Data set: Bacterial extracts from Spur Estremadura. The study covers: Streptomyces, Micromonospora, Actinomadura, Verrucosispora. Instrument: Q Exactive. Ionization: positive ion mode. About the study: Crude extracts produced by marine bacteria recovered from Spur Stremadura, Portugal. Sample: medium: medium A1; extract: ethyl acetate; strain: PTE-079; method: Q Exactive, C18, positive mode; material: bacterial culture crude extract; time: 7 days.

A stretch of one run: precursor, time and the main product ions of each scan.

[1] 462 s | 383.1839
strong (over 30%):
383.183
medium (10 to 30%):
80.948; 142.939; 306.004
weak (up to 10%):
76.889; 113.098; 239.271; 241.964; 263.289; 305.970; 306.035

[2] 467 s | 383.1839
strong (over 30%):
383.184
medium (10 to 30%):
80.948; 142.938; 306.013
weak (up to 10%):
147.138; 184.091; 305.981; 306.044

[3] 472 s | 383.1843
strong (over 30%):
383.184
medium (10 to 30%):
80.948; 142.939; 306.002; 306.030
weak (up to 10%):
174.841; 198.862; 305.959; 306.060

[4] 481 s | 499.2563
strong (over 30%):
80.948; 441.297
medium (10 to 30%):
90.977; 226.952
weak (up to 10%):
82.946; 158.965; 265.206; 375.130; 383.185; 439.278

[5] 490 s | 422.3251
strong (over 30%):
85.102; 86.105; 149.023; 150.027; 151.028
medium (10 to 30%):
87.108; 152.031
weak (up to 10%):
127.148; 128.152; 129.155; 167.034; 168.037; 169.039; 170.042; 295.180; 296.182

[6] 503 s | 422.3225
strong (over 30%):
85.102; 149.023; 150.027; 151.028; 152.031
medium (10 to 30%):
86.105
weak (up to 10%):
87.108; 113.096; 121.028; 127.148; 128.152; 167.033; 168.037; 169.039

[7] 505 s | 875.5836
strong (over 30%):
457.270
medium (10 to 30%):
441.298; 442.299; 443.303; 455.311; 456.319
weak (up to 10%):
134.872; 306.033; 306.061; 362.314; 440.760

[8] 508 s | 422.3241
strong (over 30%):
149.023; 150.027; 151.028; 152.031
medium (10 to 30%):
85.102; 86.105
weak (up to 10%):
87.108; 121.029; 122.032; 127.148; 128.152; 168.037; 169.039

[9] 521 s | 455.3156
strong (over 30%):
455.316
medium (10 to 30%):
149.023; 306.023
weak (up to 10%):
190.919; 305.996; 373.161; 453.330

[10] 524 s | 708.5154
strong (over 30%):
383.139; 439.202; 495.266; 551.327; 607.392; 663.455
medium (10 to 30%):
306.006; 306.036
weak (up to 10%):
140.902; 260.942; 327.079; 381.243; 635.194; 663.373

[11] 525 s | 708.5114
strong (over 30%):
439.202; 495.266; 551.329; 607.391; 663.452
medium (10 to 30%):
327.078; 383.142
weak (up to 10%):
305.978; 306.008; 306.036; 551.257

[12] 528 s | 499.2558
strong (over 30%):
80.948; 441.297
medium (10 to 30%):
371.163
weak (up to 10%):
419.465; 447.491
